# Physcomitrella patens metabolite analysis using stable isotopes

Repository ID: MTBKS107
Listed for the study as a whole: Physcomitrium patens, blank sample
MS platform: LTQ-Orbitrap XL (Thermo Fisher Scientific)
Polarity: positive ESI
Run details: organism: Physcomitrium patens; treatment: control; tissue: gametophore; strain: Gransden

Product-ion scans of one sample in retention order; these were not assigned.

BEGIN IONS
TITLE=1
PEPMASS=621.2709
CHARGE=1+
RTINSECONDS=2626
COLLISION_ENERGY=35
533.3496 58
561.2603 999
562.3160 74
589.2407 111
593.3190 273
594.4302 30
END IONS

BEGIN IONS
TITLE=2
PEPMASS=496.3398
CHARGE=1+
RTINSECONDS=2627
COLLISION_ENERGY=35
184.1003 386
478.3648 999
479.3643 363
END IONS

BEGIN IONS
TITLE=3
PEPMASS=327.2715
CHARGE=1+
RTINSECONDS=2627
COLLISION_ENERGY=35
129.0656 31
213.1300 64
227.1075 48
249.3111 72
291.2826 39
309.1747 999
END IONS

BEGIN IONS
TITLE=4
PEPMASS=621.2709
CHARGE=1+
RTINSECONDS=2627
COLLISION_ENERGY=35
533.2549 47
534.3394 42
561.3214 999
562.3072 917
589.3299 84
590.2437 85
593.3052 261
594.3163 280
END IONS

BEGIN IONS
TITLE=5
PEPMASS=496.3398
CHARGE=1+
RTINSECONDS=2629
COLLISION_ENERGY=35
184.1095 365
478.3356 999
479.3503 174
END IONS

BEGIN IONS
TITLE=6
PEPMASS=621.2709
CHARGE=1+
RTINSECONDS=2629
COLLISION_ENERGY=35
533.3373 54
561.3029 999
562.3347 79
589.2913 92
593.2466 244
594.3118 31
END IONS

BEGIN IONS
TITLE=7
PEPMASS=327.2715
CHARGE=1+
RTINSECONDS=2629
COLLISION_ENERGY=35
213.1467 72
227.1130 57
249.2137 78
281.1954 31
291.2147 44
309.1739 999
END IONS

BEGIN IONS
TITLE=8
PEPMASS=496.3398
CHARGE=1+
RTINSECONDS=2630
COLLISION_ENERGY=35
184.1318 436
478.3525 999
479.3524 482
END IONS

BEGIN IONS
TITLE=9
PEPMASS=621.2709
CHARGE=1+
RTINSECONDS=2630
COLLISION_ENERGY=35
533.3687 58
534.3591 36
561.3230 999
562.3170 773
589.2914 103
590.3176 69
593.3688 292
594.3571 194
END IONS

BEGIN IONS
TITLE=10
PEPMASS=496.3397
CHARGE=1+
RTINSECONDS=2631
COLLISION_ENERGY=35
184.0853 331
478.3474 999
479.3035 180
END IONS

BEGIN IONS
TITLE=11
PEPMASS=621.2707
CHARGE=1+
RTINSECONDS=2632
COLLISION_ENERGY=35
533.3552 62
561.2941 999
562.3128 88
589.2428 98
593.3321 274
594.3420 34
END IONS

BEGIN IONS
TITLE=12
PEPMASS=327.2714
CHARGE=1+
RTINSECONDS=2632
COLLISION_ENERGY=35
129.0609 37
213.2579 47
227.0670 58
249.3078 62
281.1200 39
291.3497 48
309.1684 999
END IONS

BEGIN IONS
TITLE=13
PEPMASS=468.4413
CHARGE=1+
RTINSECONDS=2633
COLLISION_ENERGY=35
311.2965 210
328.2849 102
368.3423 999
412.2924 47
END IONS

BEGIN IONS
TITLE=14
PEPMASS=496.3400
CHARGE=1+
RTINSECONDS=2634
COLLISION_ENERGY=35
184.1761 382
478.3324 999
479.3252 191
END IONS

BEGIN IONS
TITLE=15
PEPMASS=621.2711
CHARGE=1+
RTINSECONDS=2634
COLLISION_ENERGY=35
533.3124 61
561.2773 999
562.3653 77
589.2632 112
593.3091 283
END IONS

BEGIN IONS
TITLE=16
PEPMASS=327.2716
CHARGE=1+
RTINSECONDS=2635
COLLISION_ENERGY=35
129.1312 38
155.1883 30
213.1921 48
227.1381 47
249.1522 88
281.1451 32
291.2209 42
309.2163 999
END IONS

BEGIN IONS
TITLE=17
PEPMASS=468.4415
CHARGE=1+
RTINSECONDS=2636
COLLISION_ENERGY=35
311.3207 999
328.2429 509
412.2767 261
449.7766 38
450.4753 45
451.2426 33
END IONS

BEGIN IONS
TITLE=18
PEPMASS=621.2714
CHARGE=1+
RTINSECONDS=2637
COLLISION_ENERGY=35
533.3831 65
561.2977 999
562.3220 342
589.2584 96
590.2809 38
593.3170 269
594.3697 106
END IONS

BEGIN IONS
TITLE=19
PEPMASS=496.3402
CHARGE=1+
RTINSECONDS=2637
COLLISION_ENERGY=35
184.1715 301
478.3478 999
END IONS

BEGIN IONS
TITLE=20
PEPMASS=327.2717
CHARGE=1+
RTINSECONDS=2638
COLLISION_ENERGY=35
143.0836 41
155.1123 32
213.1761 66
227.1573 50
249.1066 86
281.3290 30
291.2658 46
309.1816 999
END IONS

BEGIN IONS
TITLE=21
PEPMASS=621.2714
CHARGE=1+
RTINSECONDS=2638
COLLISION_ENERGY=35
533.3358 62
534.3765 42
561.2956 999
562.3421 772
563.3391 44
589.2664 87
590.2666 80
593.2950 262
594.3974 195
END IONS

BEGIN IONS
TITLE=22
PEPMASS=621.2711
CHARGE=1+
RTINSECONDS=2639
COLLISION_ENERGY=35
533.3082 65
561.2731 999
562.3192 374
589.2946 78
590.2475 37
593.3247 291
594.3278 109
END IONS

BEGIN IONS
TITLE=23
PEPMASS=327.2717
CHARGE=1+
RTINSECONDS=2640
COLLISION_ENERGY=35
129.0509 32
143.0601 38
213.1379 68
227.2249 61
249.1321 92
291.2939 45
309.1703 999
END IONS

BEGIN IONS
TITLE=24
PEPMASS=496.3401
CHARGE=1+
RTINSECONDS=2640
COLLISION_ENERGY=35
184.0985 326
333.3305 32
465.1173 44
478.3058 999
END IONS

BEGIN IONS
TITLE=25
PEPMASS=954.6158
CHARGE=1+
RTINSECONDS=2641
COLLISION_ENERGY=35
326.9635 169
341.2308 108
389.1960 210
471.5338 276
497.8530 149
517.1366 184
539.3112 115
571.1741 310
595.2689 310
613.3286 769
647.5674 329
650.3820 85
659.3944 159
698.9045 127
700.7917 229
703.6468 237
709.4224 193
755.8080 260
757.2589 187
805.5307 392
821.6746 99
824.5650 95
894.9492 280
908.6490 104
909.3011 216
918.6520 268
935.4192 999
936.2209 866
END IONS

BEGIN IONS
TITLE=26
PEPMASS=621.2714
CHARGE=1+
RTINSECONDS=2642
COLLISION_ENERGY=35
533.3888 68
561.2851 999
562.3418 355
589.2902 99
590.3380 31
593.3058 275
594.3196 104
END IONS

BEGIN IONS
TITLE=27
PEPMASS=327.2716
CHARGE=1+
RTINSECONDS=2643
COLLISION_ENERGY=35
129.0878 34
143.1080 36
213.0883 52
227.0512 43
281.2963 32
291.3053 33
309.1079 999
END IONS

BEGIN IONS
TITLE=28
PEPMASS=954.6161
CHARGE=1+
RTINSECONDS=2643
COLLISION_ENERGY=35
319.2120 175
329.6995 96
341.3050 99
383.3329 170
431.3073 36
503.4968 111
517.5427 44
570.5159 52
571.5484 171
595.3427 146
613.2557 999
615.6010 271
626.4908 86
674.1124 217
689.4764 260
697.2560 120
698.1443 39
699.8731 206
701.6401 138
764.3896 128
767.6028 340
839.4554 164
886.2703 311
898.9914 118
905.2141 312
922.1964 86
935.7656 509
936.4910 554
END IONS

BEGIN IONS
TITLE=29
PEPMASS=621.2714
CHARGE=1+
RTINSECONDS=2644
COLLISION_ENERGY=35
529.2859 30
533.3113 55
534.3224 53
561.3159 999
562.2928 709
563.3692 36
589.2418 104
590.3825 75
593.3176 276
594.3199 214
END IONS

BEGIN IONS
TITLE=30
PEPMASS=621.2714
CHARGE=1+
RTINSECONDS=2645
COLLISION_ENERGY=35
533.3063 70
561.3151 999
562.2885 377
589.2374 110
590.3527 36
593.3420 280
594.3712 99
END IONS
